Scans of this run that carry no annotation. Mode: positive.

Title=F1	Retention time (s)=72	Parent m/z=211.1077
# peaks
211.1093, int 1000
98.0604, int 892
114.0547, int 763
86.0596, int 420
120.0806, int 179
84.9589, int 152
125.0717, int 151
84.0809, int 141
165.1023, int 139
169.0977, int 120
87.0620, int 102
148.9781, int 100
103.0539, int 90
114.0936, int 90
99.0613, int 87
193.1036, int 79
110.0242, int 77
147.0934, int 77
84.0416, int 74
136.0767, int 69
165.0687, int 66
167.0824, int 63
110.0692, int 62
162.0912, int 59
194.1235, int 57
140.0562, int 56
154.0831, int 56
121.0818, int 55
192.1000, int 55
80.0495, int 53
107.0489, int 53
93.0694, int 50
143.0867, int 50
175.1185, int 50
95.0479, int 49
96.0436, int 49

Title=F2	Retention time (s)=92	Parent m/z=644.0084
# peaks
644.0105, int 1000
488.2015, int 277
457.1975, int 249
642.3102, int 224
512.6216, int 198
475.2306, int 193
345.1652, int 178
625.5258, int 178
215.1408, int 168
441.2878, int 168
580.3227, int 165
425.1357, int 163
473.8661, int 145
497.1116, int 145
640.2908, int 142
86.0587, int 135
310.1680, int 135
432.0934, int 135
600.5328, int 132
171.0778, int 130
582.9371, int 130
324.1752, int 127
463.4643, int 127
530.7433, int 127
429.0644, int 125
289.0906, int 122
414.1959, int 117
503.6879, int 117
147.0793, int 114
270.1499, int 114
450.0217, int 112
469.9908, int 112
476.5176, int 112
642.2431, int 112
114.0558, int 109
458.2101, int 109

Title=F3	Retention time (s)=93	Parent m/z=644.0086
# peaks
644.0142, int 1000
457.2006, int 268
488.1964, int 249
487.2238, int 170
354.1329, int 161
513.2463, int 159
244.1633, int 136
412.1322, int 134
292.1761, int 130
278.1793, int 113
373.1677, int 107
486.6695, int 103
120.0811, int 99
313.1456, int 94
334.1599, int 94
570.6936, int 94
600.3077, int 94
156.0874, int 92
641.3062, int 92
201.1271, int 88
500.1708, int 88
509.0342, int 88
514.4396, int 86
602.3337, int 86
609.2861, int 84
161.0946, int 82
171.0799, int 82
327.1758, int 82
349.1308, int 82
402.0732, int 82
480.4171, int 82
563.1649, int 82
602.0196, int 82
635.6926, int 80
204.0431, int 78
444.2354, int 78

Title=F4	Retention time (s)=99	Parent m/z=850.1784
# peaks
229.1553, int 1000
231.1687, int 194
230.1566, int 143
86.0973, int 125
622.0302, int 63
644.0154, int 35
474.1923, int 24
232.1719, int 21

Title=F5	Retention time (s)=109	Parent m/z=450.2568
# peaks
330.2136, int 1000
450.2543, int 494
159.0922, int 469
227.1376, int 464
170.0606, int 365
217.1298, int 344
129.1022, int 343
132.0819, int 343
130.0639, int 312
112.0795, int 291
188.0920, int 288
269.1469, int 262
173.1377, int 245
130.0514, int 238
215.1391, int 237
160.0965, int 212
251.1388, int 169
271.1625, int 169
86.0970, int 167
288.2009, int 153
181.1351, int 149
120.0796, int 143
295.1776, int 141
110.0743, int 139
331.2130, int 136
175.1170, int 134
287.1646, int 132
249.1747, int 125
102.0538, int 118
116.0679, int 110
209.0875, int 110
216.1116, int 110
198.1103, int 109
332.2141, int 109
181.0924, int 107
212.1310, int 107

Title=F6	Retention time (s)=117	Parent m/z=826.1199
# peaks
622.0297, int 1000
188.0712, int 417
205.0975, int 194
623.0354, int 127
189.0745, int 55
624.0311, int 52
206.1030, int 28
540.0101, int 27
146.0607, int 26

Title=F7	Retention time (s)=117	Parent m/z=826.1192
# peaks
622.0294, int 1000
188.0710, int 397
205.0977, int 172
623.0370, int 150
146.0590, int 53
189.0737, int 47
540.0067, int 27

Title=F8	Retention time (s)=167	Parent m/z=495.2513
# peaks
207.1132, int 1000
229.1553, int 907
120.0805, int 387
212.1033, int 272
235.1083, int 244
208.1169, int 173
86.0980, int 146
351.2045, int 139
183.1495, int 131
350.1330, int 130
266.1148, int 116
230.1576, int 103
437.1587, int 92
440.2513, int 83
309.1463, int 82
184.1092, int 78
129.1022, int 73
299.1374, int 67
201.1280, int 65
213.1058, int 61
167.0852, int 61
168.0850, int 58
322.1425, int 54
419.1549, int 53
230.1149, int 53
270.1417, int 51
267.1315, int 50
236.1065, int 45
379.1964, int 45
144.0799, int 44
264.1312, int 43
438.1764, int 42
369.1386, int 42
195.0776, int 41
316.1489, int 36
157.0589, int 36

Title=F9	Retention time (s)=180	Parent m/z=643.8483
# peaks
344.1821, int 1000
227.1006, int 599
583.3245, int 566
455.2707, int 394
342.1821, int 326
86.0963, int 312
199.1086, int 267
326.1682, int 253
584.3309, int 242
427.2729, int 235
213.1229, int 193
229.1155, int 188
345.1896, int 176
209.0940, int 174
555.3303, int 166
216.1253, int 151
307.1668, int 141
472.2908, int 139
173.1303, int 134
101.0685, int 133
195.1140, int 118
428.2671, int 112
315.1955, int 107
245.1198, int 104
228.1096, int 102
217.1349, int 97
341.1902, int 94
229.1539, int 92
537.3206, int 87
200.1141, int 86
207.1098, int 84
355.1522, int 81
486.2853, int 81
84.0829, int 80
198.1213, int 76
211.1465, int 75

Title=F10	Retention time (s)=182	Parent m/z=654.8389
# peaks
360.1923, int 1000
474.7449, int 889
249.1595, int 576
216.1239, int 571
613.3129, int 474
475.2438, int 411
297.1837, int 393
315.2016, int 386
198.1110, int 382
475.7500, int 330
269.1870, int 302
307.1614, int 302
627.8160, int 302
619.3192, int 296
279.1719, int 282
141.0647, int 264
343.1908, int 244
612.8196, int 244
197.1279, int 233
628.3323, int 226
245.1415, int 205
182.1186, int 203
529.2211, int 192
198.0837, int 190
347.1695, int 187
628.8326, int 187
613.8381, int 183
102.0547, int 181
540.7830, int 174
150.0899, int 167
205.1151, int 167
227.1023, int 167
567.3125, int 167
524.2501, int 165
593.9728, int 165
261.1602, int 162

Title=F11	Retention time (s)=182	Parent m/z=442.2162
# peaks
162.0912, int 1000
321.1817, int 406
198.1154, int 378
120.0803, int 277
216.1205, int 235
97.0306, int 233
264.1270, int 210
425.1828, int 200
313.1550, int 191
402.1706, int 187
347.1457, int 183
249.1577, int 168
433.1871, int 152
283.1371, int 150
365.8440, int 137
205.0530, int 135
366.1999, int 135
399.8531, int 129
163.0927, int 127
236.9087, int 125
294.1446, int 123
327.8275, int 123
435.2249, int 123
321.1144, int 119
321.6583, int 114
119.0772, int 112
419.2108, int 110
240.0945, int 108
360.1514, int 108
361.6592, int 108
433.6914, int 108
354.1841, int 106
367.1496, int 106
369.1720, int 106
279.1047, int 104
168.0980, int 102

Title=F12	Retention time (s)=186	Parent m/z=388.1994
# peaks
171.1490, int 1000
368.6665, int 654
120.0799, int 526
199.1452, int 484
361.6680, int 444
384.6726, int 295
345.6673, int 279
361.1765, int 255
297.1398, int 239
369.6756, int 228
359.6653, int 224
369.1939, int 223
172.1541, int 220
332.1776, int 215
300.0867, int 213
305.1587, int 200
346.6799, int 192
385.1661, int 159
337.1596, int 151
368.1675, int 147
352.6583, int 146
298.1386, int 128
306.1448, int 128
217.1298, int 123
237.0515, int 122
360.1620, int 120
370.1761, int 119

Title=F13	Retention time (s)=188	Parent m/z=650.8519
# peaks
230.1148, int 1000
300.1923, int 337
337.2237, int 306
365.2192, int 302
201.1250, int 222
173.1296, int 151
244.1269, int 136
155.0810, int 114
184.1066, int 113
120.0803, int 108
245.1332, int 103
231.1144, int 102
136.0743, int 94
435.2610, int 86
255.1722, int 82
594.3209, int 82
338.2246, int 81
440.2529, int 80
213.0854, int 78
183.1506, int 73
298.1767, int 72
217.1338, int 71
647.8552, int 71
147.0745, int 69
609.3380, int 69
560.2975, int 68
116.0752, int 67
581.3607, int 67
302.2018, int 66
442.3802, int 63
427.2391, int 62
129.0640, int 61
447.2194, int 61
627.4313, int 61
263.1381, int 60
565.9058, int 60

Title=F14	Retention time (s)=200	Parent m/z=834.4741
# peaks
360.1916, int 1000
361.1992, int 559
827.4301, int 287
230.1173, int 214
832.4752, int 214
357.1346, int 207
279.0986, int 169
357.2166, int 164
430.2355, int 161
319.1647, int 152
598.9201, int 152
331.1589, int 145
454.2505, int 145
644.0534, int 142
671.8681, int 140
312.1310, int 137
400.2456, int 135
669.7728, int 135
195.1113, int 130
832.0485, int 128
430.2088, int 125
537.2736, int 125
131.0836, int 123
483.7606, int 123
776.3915, int 123
406.2303, int 120
431.2395, int 120
761.8318, int 120
601.9625, int 118
831.0765, int 118
587.3380, int 116
832.6708, int 113
86.0569, int 111
143.0914, int 111
201.1283, int 111
555.7886, int 111

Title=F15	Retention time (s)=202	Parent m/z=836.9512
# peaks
360.1892, int 1000
331.1620, int 266
700.3358, int 189
836.9547, int 179
361.1948, int 177
173.1334, int 172
245.0703, int 172
202.0868, int 169
326.1751, int 169
447.2041, int 165
344.2040, int 157
263.1148, int 153
727.7991, int 145
802.5972, int 143
187.0730, int 138
481.2310, int 138
627.3902, int 138
723.6553, int 138
131.1171, int 136
343.2098, int 136
368.2804, int 136
230.1206, int 133
311.0783, int 133
828.4543, int 126
229.1515, int 123
443.2059, int 123
618.3129, int 123
470.2841, int 121
529.2525, int 121
827.4131, int 121
128.9597, int 119
129.1059, int 119
448.7283, int 119
494.3082, int 116
524.3092, int 116
537.2824, int 116

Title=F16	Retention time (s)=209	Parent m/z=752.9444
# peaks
360.1912, int 1000
263.1415, int 654
245.1106, int 461
86.0949, int 261
583.3263, int 246
129.0999, int 187
561.3809, int 166
361.1903, int 155
354.1654, int 151
684.4182, int 151
702.9134, int 149
376.1847, int 146
723.4135, int 140
441.2386, int 136
133.0622, int 130
551.9764, int 127
638.3569, int 125
693.9816, int 125
455.2762, int 123
423.2029, int 119
636.3271, int 119
586.8550, int 115
318.1397, int 110
340.1893, int 110
374.2271, int 110
400.4702, int 110
651.8829, int 110
657.8514, int 110
368.1431, int 108
385.1773, int 108
723.8043, int 108
198.1302, int 106
378.1975, int 106
383.2374, int 106
255.1092, int 104
415.1427, int 104

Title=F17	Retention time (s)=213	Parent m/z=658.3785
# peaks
245.1141, int 1000
583.3282, int 196
296.2004, int 123
117.0759, int 111
437.2268, int 111
651.3976, int 109
638.3643, int 103
342.1697, int 99
393.7230, int 96
342.2008, int 92
388.1644, int 92
449.1775, int 89
298.9489, int 85
344.1827, int 85
526.3510, int 83
355.1803, int 82
458.9630, int 82
515.6908, int 82
618.6376, int 80
229.1693, int 79
263.0949, int 79
217.1339, int 77
462.4530, int 77
469.2399, int 77
540.3198, int 77
175.1457, int 76
412.2580, int 76
532.2596, int 76
539.1755, int 71
570.8641, int 71
199.0479, int 69
226.1205, int 69
424.7459, int 69
454.2386, int 69
632.3165, int 69
299.1866, int 68

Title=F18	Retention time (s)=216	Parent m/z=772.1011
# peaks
344.1834, int 1000
86.0971, int 378
583.3248, int 363
455.2664, int 246
342.1862, int 222
356.1952, int 171
584.3177, int 166
638.3447, int 166
145.0492, int 164
555.3409, int 151
328.1823, int 149
383.2263, int 147
427.2856, int 147
769.3527, int 145
719.5276, int 143
314.1907, int 138
243.1173, int 136
626.3497, int 136
683.5571, int 134
173.0907, int 130
240.0908, int 130
297.1961, int 130
571.9891, int 130
156.0781, int 127
242.1470, int 127
454.2472, int 127
486.2649, int 127
766.9603, int 125
522.2887, int 121
437.7462, int 119
741.0928, int 119
641.3063, int 117
695.7091, int 117
493.2943, int 114
498.3214, int 114
539.2496, int 114

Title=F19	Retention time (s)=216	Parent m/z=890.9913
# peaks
360.1937, int 1000
361.1963, int 386
245.1167, int 154
344.1726, int 154
638.3634, int 125
622.8564, int 96
883.9203, int 95
684.2126, int 86
575.4689, int 83
576.3281, int 79
252.0967, int 78
251.1603, int 76
584.3329, int 72
856.1138, int 72
860.3205, int 68
815.7489, int 67
624.3903, int 66
86.1020, int 64
610.3169, int 64
584.5944, int 63
600.9523, int 62
763.6201, int 62
772.7410, int 61
888.4543, int 61
683.8420, int 59
431.2337, int 58
849.7839, int 58
86.0586, int 57
539.8566, int 57
299.1614, int 55
860.0774, int 55
252.1304, int 54
263.1475, int 54
612.8248, int 54
204.1068, int 53
459.2517, int 53

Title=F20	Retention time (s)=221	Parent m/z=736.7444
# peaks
200.1423, int 1000
666.0193, int 352
227.0970, int 333
344.1887, int 301
141.1021, int 275
474.7367, int 204
537.2889, int 204
228.1326, int 178
169.1374, int 157
369.2268, int 157
514.7682, int 157
472.2963, int 148
634.3304, int 141
215.1023, int 137
219.1625, int 134
669.1027, int 127
504.4545, int 125
429.1802, int 123
191.0800, int 120
345.1917, int 120
297.1523, int 116
318.6809, int 116
219.0892, int 113
477.2070, int 113
590.3190, int 113
666.2008, int 113
666.7086, int 113
610.3621, int 109
640.7909, int 109
368.7081, int 107
427.7198, int 102
605.3038, int 102
120.0811, int 100
460.9188, int 100
548.3760, int 100
647.8414, int 100

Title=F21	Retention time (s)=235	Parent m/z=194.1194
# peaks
135.0426, int 1000
107.0485, int 896
98.0594, int 136
149.9983, int 85
135.9928, int 83
101.9878, int 70
124.0883, int 70
194.1166, int 68
178.0876, int 66
146.0992, int 65
108.0564, int 56
140.8924, int 55
147.9464, int 55
123.0904, int 53
85.9450, int 50
112.9180, int 50
84.9584, int 47
88.0760, int 45
168.9276, int 45
103.0554, int 43
133.0612, int 37

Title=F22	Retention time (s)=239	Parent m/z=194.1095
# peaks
135.0428, int 1000
107.0488, int 358
104.9056, int 76
136.0488, int 62
85.9460, int 58
107.9296, int 58
134.0639, int 55
144.9343, int 52
136.9351, int 44
108.0488, int 42
148.9462, int 42
99.9365, int 36
136.9601, int 35
154.9413, int 30

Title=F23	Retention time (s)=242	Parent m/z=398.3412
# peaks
398.3430, int 1000
158.9277, int 133
157.1379, int 128
265.0302, int 128
206.9277, int 126
203.0071, int 123
330.0224, int 123
164.9109, int 111
208.8601, int 111
323.4005, int 109
217.0317, int 107
311.9540, int 107
213.0232, int 102
105.0738, int 99
109.1028, int 97
115.0398, int 97
218.8831, int 97
83.0601, int 92
188.9220, int 92
392.0403, int 92
357.9376, int 90
314.8619, int 87
197.0410, int 85
81.0686, int 80
125.9615, int 80
340.1661, int 80
173.9083, int 77
186.9166, int 77
302.9915, int 77
246.9140, int 73
344.9189, int 70
355.2600, int 70
327.6778, int 65
339.0379, int 65
186.8277, int 63
237.1111, int 63

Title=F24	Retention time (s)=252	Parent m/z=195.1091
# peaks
107.0491, int 1000
135.0433, int 820
136.0494, int 280
98.0619, int 180
115.9980, int 136
195.1095, int 111
82.9792, int 109
108.0550, int 99
174.0420, int 88
134.0723, int 83
105.0467, int 79
169.1325, int 79

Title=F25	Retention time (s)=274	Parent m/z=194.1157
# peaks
135.0458, int 1000
107.0502, int 474
136.0470, int 115
194.1126, int 62
136.9318, int 56
108.0541, int 55
117.9302, int 55
185.1010, int 47
98.0608, int 45
137.1491, int 33

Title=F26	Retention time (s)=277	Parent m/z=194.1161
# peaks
135.0441, int 1000
107.0492, int 522
98.0612, int 172
112.0270, int 125
194.1170, int 109
108.0509, int 100
104.0314, int 98
150.0931, int 98
152.9602, int 92
126.0768, int 90
132.9271, int 85
150.9399, int 78
124.9875, int 76
138.9044, int 61
136.0471, int 41

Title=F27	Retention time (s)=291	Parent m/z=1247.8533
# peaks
431.2773, int 1000
839.5640, int 624
840.5673, int 365
432.2810, int 252
841.5707, int 99
449.2878, int 72
373.2742, int 51
433.2837, int 39
855.5280, int 37
355.2645, int 32
632.4120, int 29
632.9142, int 26
817.5839, int 25
842.5729, int 22
426.3188, int 21
818.5887, int 20
856.5285, int 20

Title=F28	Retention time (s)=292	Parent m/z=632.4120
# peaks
355.2634, int 1000
356.2680, int 272
465.2519, int 265
447.2422, int 192
373.2737, int 158
431.2764, int 119
466.2584, int 85
483.2649, int 67
374.2761, int 53
337.2512, int 43
448.2460, int 39
357.2717, int 39
419.2609, int 31
245.1532, int 30
432.2826, int 25
429.2357, int 22

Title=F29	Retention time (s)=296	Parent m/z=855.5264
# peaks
855.5302, int 1000
447.2418, int 620
465.2558, int 600
448.2475, int 202
453.2635, int 196
483.2639, int 192
432.2829, int 125
466.2558, int 106
355.2660, int 100
467.2544, int 73
484.2641, int 71
431.2657, int 70
652.3763, int 61
595.2141, int 60
419.2645, int 45
486.2694, int 45
449.2948, int 45
311.1551, int 43
620.3257, int 42
247.8046, int 41
285.1332, int 41
373.2748, int 38
86.0949, int 37
634.8990, int 37
445.1856, int 36
496.2079, int 36
651.3802, int 36
665.3677, int 34
245.0358, int 33
432.2327, int 33
541.2023, int 33
839.5756, int 33
636.8713, int 32
764.8012, int 32
821.3799, int 32
174.0964, int 31

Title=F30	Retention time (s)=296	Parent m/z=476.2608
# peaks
355.2640, int 1000
465.2516, int 851
447.2404, int 479
466.2566, int 250
356.2716, int 246
432.2781, int 139
448.2467, int 115
373.2793, int 104
357.2701, int 81
247.1703, int 63
337.2516, int 63
245.1532, int 59
449.2565, int 59
241.1972, int 51
409.1798, int 47
434.2224, int 46
410.2587, int 45
390.8418, int 44
431.2729, int 42
181.1185, int 40
248.1836, int 40
469.2225, int 40
383.3084, int 36
289.2197, int 34
185.1357, int 33
389.1088, int 33
207.1455, int 32
211.1428, int 31
235.0654, int 31
411.2567, int 30
246.1619, int 30
419.2351, int 30
430.1601, int 30
201.1748, int 29
457.1634, int 29
368.1647, int 28

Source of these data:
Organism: Prevotella sp. oral taxon 472
Acquired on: maXis
Preparation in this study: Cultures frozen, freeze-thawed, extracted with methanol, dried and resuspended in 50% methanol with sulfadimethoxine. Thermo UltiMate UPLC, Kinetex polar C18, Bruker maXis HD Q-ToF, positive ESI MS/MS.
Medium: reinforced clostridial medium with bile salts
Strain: Prevotella sp. F0295
Extract: methanol
Material: bacterial culture
Time: 72 h anaerobic incubation
Method: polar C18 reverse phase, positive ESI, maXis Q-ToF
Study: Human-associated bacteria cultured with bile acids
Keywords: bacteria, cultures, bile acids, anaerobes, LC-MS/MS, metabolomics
